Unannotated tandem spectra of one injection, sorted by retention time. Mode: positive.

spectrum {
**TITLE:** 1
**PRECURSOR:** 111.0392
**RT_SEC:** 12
mass/charge | int
--- | ---
106.0148 | 6.4
97.0096 | 71.0
88.0232 | 65.1
88.0043 | 100.0
87.0040 | 6.7
83.0492 | 4.5
79.0179 | 76.1
70.0126 | 9.4
68.0496 | 1.2
60.0446 | 2.4
56.9651 | 45.9
55.0544 | 2.9
}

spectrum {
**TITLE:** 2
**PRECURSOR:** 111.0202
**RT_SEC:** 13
mass/charge | int
--- | ---
106.0151 | 4.9
97.0096 | 75.9
88.0232 | 62.1
88.0043 | 100.0
87.0042 | 7.5
83.0491 | 3.9
79.0179 | 82.2
77.0131 | 1.2
70.0126 | 10.7
60.0447 | 2.1
56.9651 | 42.2
}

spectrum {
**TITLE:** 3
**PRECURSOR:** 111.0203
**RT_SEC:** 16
mass/charge | int
--- | ---
106.0152 | 4.5
97.0096 | 76.6
88.0232 | 60.7
88.0043 | 100.0
87.0042 | 6.2
83.0491 | 4.0
79.0179 | 85.5
74.9754 | 1.1
70.0127 | 10.6
68.0495 | 1.3
60.0446 | 2.4
56.9651 | 43.4
}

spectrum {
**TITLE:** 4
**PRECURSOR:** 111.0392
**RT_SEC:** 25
mass/charge | int
--- | ---
106.0147 | 4.3
97.0096 | 76.7
88.0231 | 64.5
88.0043 | 100.0
87.0042 | 6.9
83.0604 | 1.1
83.0491 | 3.3
79.0179 | 70.1
77.0126 | 1.2
70.0126 | 10.8
68.0494 | 2.6
60.0446 | 1.1
56.9651 | 41.3
}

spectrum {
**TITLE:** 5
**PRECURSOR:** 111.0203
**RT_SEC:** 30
mass/charge | int
--- | ---
106.0151 | 4.7
97.0096 | 81.3
88.0231 | 62.7
88.0042 | 100.0
87.0041 | 6.2
83.0606 | 2.0
83.0490 | 3.0
79.0179 | 86.2
77.0127 | 2.7
70.0127 | 10.1
68.0495 | 1.3
60.0445 | 1.2
56.9651 | 44.0
55.0544 | 2.3
}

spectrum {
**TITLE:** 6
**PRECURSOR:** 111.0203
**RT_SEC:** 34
mass/charge | int
--- | ---
106.0149 | 5.7
97.0096 | 73.3
88.0232 | 58.0
88.0043 | 100.0
87.0041 | 5.1
83.0494 | 3.3
79.0179 | 76.1
77.9992 | 1.1
77.0129 | 1.3
70.0126 | 8.4
68.0496 | 2.0
60.0447 | 2.7
56.9651 | 43.9
55.0547 | 1.2
}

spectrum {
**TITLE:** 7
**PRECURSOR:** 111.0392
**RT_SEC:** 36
mass/charge | int
--- | ---
106.0149 | 3.4
97.0096 | 80.5
88.0232 | 59.9
88.0043 | 100.0
87.0041 | 8.3
83.0492 | 4.1
79.0179 | 79.5
70.0126 | 12.4
68.0494 | 2.4
60.0445 | 1.2
56.9651 | 43.0
}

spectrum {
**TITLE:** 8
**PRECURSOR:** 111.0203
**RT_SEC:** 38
mass/charge | int
--- | ---
106.0148 | 4.6
97.0096 | 63.2
88.0232 | 62.8
88.0043 | 100.0
87.0041 | 6.4
83.0603 | 1.0
83.0493 | 4.0
79.0179 | 83.5
70.0126 | 10.6
60.0446 | 2.3
57.9350 | 1.0
56.9651 | 43.9
55.0545 | 1.3
}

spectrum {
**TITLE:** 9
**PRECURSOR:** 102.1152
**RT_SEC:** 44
mass/charge | int
--- | ---
88.0231 | 34.9
79.0178 | 84.3
71.0730 | 1.8
70.0126 | 18.4
61.0074 | 2.0
56.9650 | 100.0
}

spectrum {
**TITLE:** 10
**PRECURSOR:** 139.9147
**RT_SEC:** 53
mass/charge | int
--- | ---
139.9148 | 100.0
137.0283 | 13.4
128.0233 | 32.1
119.0180 | 15.5
60.8900 | 5.7
56.9650 | 6.4
53.9127 | 5.0
}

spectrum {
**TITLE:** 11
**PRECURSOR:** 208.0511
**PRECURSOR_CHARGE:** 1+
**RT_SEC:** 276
mass/charge | int
--- | ---
208.0510 | 22.1
192.0323 | 5.7
191.0239 | 1.6
181.0409 | 1.6
180.0323 | 10.5
173.0822 | 3.0
172.0743 | 1.2
166.0294 | 1.7
166.0166 | 1.1
143.9968 | 4.4
127.0184 | 62.0
126.0106 | 100.0
125.9864 | 4.0
102.9703 | 2.4
96.0558 | 1.5
84.9597 | 13.6
82.0400 | 16.0
}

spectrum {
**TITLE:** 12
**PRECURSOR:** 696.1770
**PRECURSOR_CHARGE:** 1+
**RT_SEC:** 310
mass/charge | int
--- | ---
383.1127 | 100.0
373.0555 | 1.6
351.0864 | 35.0
330.1091 | 1.7
323.0903 | 3.2
275.0550 | 11.7
263.0699 | 2.0
}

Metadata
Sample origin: Arabidopsis thaliana
Acquired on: Q Exactive
This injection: genotype: tt4-2 mutant expressing kava CHS
Title: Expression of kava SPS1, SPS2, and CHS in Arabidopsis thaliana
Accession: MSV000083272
